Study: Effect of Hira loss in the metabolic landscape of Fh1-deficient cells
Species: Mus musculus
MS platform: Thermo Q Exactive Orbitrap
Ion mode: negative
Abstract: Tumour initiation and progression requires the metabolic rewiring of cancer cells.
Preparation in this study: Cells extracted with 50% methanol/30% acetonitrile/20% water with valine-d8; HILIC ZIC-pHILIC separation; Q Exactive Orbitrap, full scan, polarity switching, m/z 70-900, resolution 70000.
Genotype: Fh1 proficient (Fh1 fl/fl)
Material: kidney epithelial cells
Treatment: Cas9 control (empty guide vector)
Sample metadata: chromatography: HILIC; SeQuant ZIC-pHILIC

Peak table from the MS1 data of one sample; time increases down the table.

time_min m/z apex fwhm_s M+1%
5.96 255.035 3.0e5 19 -
5.96 175.062 8.9e4 121 -
5.96 389.194 8.8e4 13 -
5.98 80.917 6.8e5 6 -
5.98 78.919 6.6e5 7 -
5.98 266.125 4.9e5 14 15
5.98 170.083 1.5e5 135 -
5.98 187.038 1.3e5 17 -
5.98 362.150 1.1e5 15 -
5.98 265.074 9.9e4 14 -
6.00 118.051 3.0e5 77 -
6.00 216.100 1.2e5 31 -
6.00 125.900 1.1e5 14 -
6.00 149.046 1.0e5 29 -
6.00 166.062 9.8e4 35 -
6.00 137.987 8.5e4 40 -
6.00 254.039 8.4e4 20 -
6.02 227.093 2.5e5 146 -
6.02 79.956 1.1e5 42 -
6.04 200.024 4.2e5 27 -
6.04 105.019 2.1e5 43 -
6.04 332.017 1.2e5 19 -
6.04 114.052 1.1e5 6 -
6.04 114.060 1.0e5 14 -
6.06 103.999 7.1e5 59 -
6.06 232.986 5.6e5 15 -
6.06 288.022 3.4e5 19 -
6.06 145.062 1.3e5 70 -
6.08 230.988 5.8e5 14 -
6.08 325.145 1.7e5 28 -
6.08 189.077 8.9e4 83 -
6.10 173.046 6.9e5 169 10
6.10 147.030 3.4e5 161 -
6.10 167.054 1.1e5 15 -
6.12 142.917 7.6e5 7 -
6.12 262.145 9.9e4 72 -
6.12 115.053 8.8e4 16 -
6.13 142.051 2.6e5 29 -
6.13 110.000 1.1e5 139 -
6.13 114.060 1.1e5 10 -
6.13 114.053 1.0e5 9 -
6.15 140.920 8.6e5 9 -
6.17 167.852 3.9e5 26 -
6.19 256.880 1.9e5 27 -
6.19 462.134 9.6e4 26 -
6.21 463.129 3.5e5 29 23
6.23 140.920 9.4e5 5 -
6.27 142.917 1.0e6 12 -
6.27 169.850 6.3e5 26 -
6.27 171.848 2.1e5 26 -
6.27 292.005 2.0e5 25 -
6.27 167.054 1.1e5 12 -
6.27 302.008 9.6e4 30 -
6.27 219.186 8.4e4 27 -
6.29 224.763 2.9e5 26 -
6.29 264.743 2.4e5 37 -
6.31 140.920 1.1e6 13 -
6.31 266.741 5.8e5 39 -
6.31 270.739 2.4e5 35 -
6.31 305.680 1.6e5 16 -
6.31 123.057 1.5e5 161 -
6.31 308.677 1.3e5 19 -
6.33 332.860 5.9e5 26 -
6.33 461.131 3.7e5 29 -
6.33 304.681 3.4e5 19 -
6.33 306.679 3.0e5 19 -
6.33 303.682 2.8e5 19 -
6.33 290.007 2.1e5 28 -
6.33 300.009 1.2e5 34 -
6.35 302.683 2.8e5 20 -
6.35 255.882 2.7e5 28 -
6.35 301.684 2.2e5 18 -
6.35 220.767 1.7e5 25 -
6.35 79.957 9.0e4 18 -
6.37 142.917 9.7e5 7 -
6.37 268.740 5.6e5 37 -
6.37 222.765 4.0e5 25 -
6.39 330.862 5.6e5 29 18
6.41 253.884 2.7e5 28 -
6.41 333.860 1.1e5 25 -
6.45 260.731 1.5e5 9 -
6.45 258.733 1.4e5 11 -
6.45 262.729 1.0e5 11 -
6.47 123.902 3.8e5 13 -
6.47 125.900 1.4e5 5 -
6.47 257.734 8.5e4 7 -
6.48 176.818 1.8e5 12 -
6.48 259.732 1.0e5 5 -
6.48 166.047 8.7e4 69 -
6.50 178.816 2.7e5 12 -
6.50 214.784 1.9e5 11 -
6.50 216.781 1.5e5 11 -
6.50 180.813 1.3e5 9 -
6.50 211.787 9.8e4 7 -
6.50 212.786 8.7e4 11 -
6.50 167.054 8.7e4 26 -
6.52 85.029 3.5e5 70 -
6.52 213.784 2.2e5 7 -
6.52 215.782 1.1e5 8 -
6.54 130.088 1.0e6 13 -
6.54 125.900 9.4e4 8 -
6.56 197.808 1.1e5 17 -
6.58 222.792 2.4e5 12 -
6.58 224.791 1.8e5 14 -
6.58 220.793 1.6e5 14 -
6.60 168.837 2.5e5 38 -
6.60 224.013 1.2e5 10 -
6.62 167.837 8.2e5 17 -
6.64 169.834 1.0e6 17 -
6.64 154.037 8.2e5 31 6
6.64 171.832 4.8e5 21 -
6.64 170.834 4.0e5 38 -
6.64 172.830 2.3e5 29 -
6.64 282.099 2.1e5 199 -
6.64 120.067 1.3e5 9 -
6.66 181.062 1.5e5 113 -
6.66 174.829 1.1e5 10 -
6.68 135.895 1.4e5 49 -
6.70 78.919 5.0e5 7 -
6.70 130.957 1.7e5 37 -
6.70 212.024 1.5e5 29 -
6.70 173.829 1.4e5 19 -
6.70 418.172 1.1e5 8 -
6.72 136.863 3.8e5 56 -
6.72 178.844 2.4e5 22 -
6.72 71.014 2.3e5 3 -
6.72 242.052 1.2e5 20 -
6.72 127.026 1.2e5 15 -
6.72 261.056 9.8e4 13 -
6.74 113.025 5.2e5 9 -
6.74 216.088 1.6e5 21 -
6.74 459.143 1.2e5 42 -
6.74 361.976 8.4e4 10 -
6.76 256.060 3.4e5 18 -
6.76 243.088 3.2e5 39 -
6.76 440.166 1.1e5 13 -
6.78 323.080 6.3e5 23 -
6.78 92.928 3.0e5 10 -
6.78 258.057 1.4e5 15 -
6.78 79.956 9.8e4 12 -
6.78 258.098 8.3e4 7 -
6.78 264.161 8.3e4 20 -
6.79 134.865 8.5e5 52 -
6.79 176.844 3.0e5 36 -
6.79 515.105 1.3e5 21 -
6.79 397.117 1.2e5 10 -
6.79 245.067 1.2e5 21 -
6.79 308.116 1.2e5 12 -
6.81 457.146 2.3e5 46 -
6.81 259.083 1.8e5 34 -
6.81 322.083 1.8e5 17 -
6.81 445.084 1.7e5 14 -
6.81 189.132 1.4e5 7 -
6.81 125.025 1.2e5 58 -
6.83 152.872 2.9e5 40 -
6.83 507.057 1.4e5 14 -
6.83 93.010 1.3e5 7 -
6.83 324.084 8.5e4 25 -
6.85 215.044 8.0e5 23 -
6.85 215.025 7.0e5 23 -
6.85 113.025 6.6e5 17 -
6.85 71.014 3.8e5 12 -
6.85 215.019 3.0e5 22 -
6.85 217.021 2.2e5 21 -
6.85 461.161 1.9e5 24 -
6.85 308.058 1.4e5 21 -
6.85 91.778 1.4e5 15 -
6.85 279.039 1.3e5 23 -
6.85 199.098 1.2e5 168 -
6.85 503.208 1.1e5 8 -
6.85 351.146 1.0e5 8 -
6.85 554.160 9.7e4 12 -
6.85 209.067 9.6e4 8 -
6.87 471.080 6.1e5 17 21
6.87 101.024 5.1e5 38 -
6.87 310.130 3.4e5 39 -
6.87 180.840 2.1e5 32 -
6.87 149.046 2.0e5 25 -
6.87 555.155 1.6e5 14 -
6.87 210.078 1.0e5 14 -
6.87 668.235 9.7e4 17 -
6.87 404.189 8.7e4 27 -
6.89 247.041 2.0e5 21 -
6.89 154.869 2.0e5 43 -
6.89 162.041 1.8e5 21 -
6.89 187.042 1.0e5 16 -
6.89 317.125 9.9e4 18 -
6.89 202.072 9.4e4 18 -
6.91 438.985 4.2e5 20 22
6.91 293.011 3.1e5 21 -
6.91 470.084 3.0e5 18 -
6.91 217.019 2.9e5 23 -
6.91 548.061 1.7e5 16 -
6.91 403.083 1.5e5 12 -
6.91 178.840 1.4e5 35 -
6.91 217.047 1.1e5 13 -
6.91 275.000 9.4e4 12 -
6.93 215.042 5.6e5 22 -
6.93 205.053 4.5e5 24 -
6.93 296.115 2.3e5 37 -
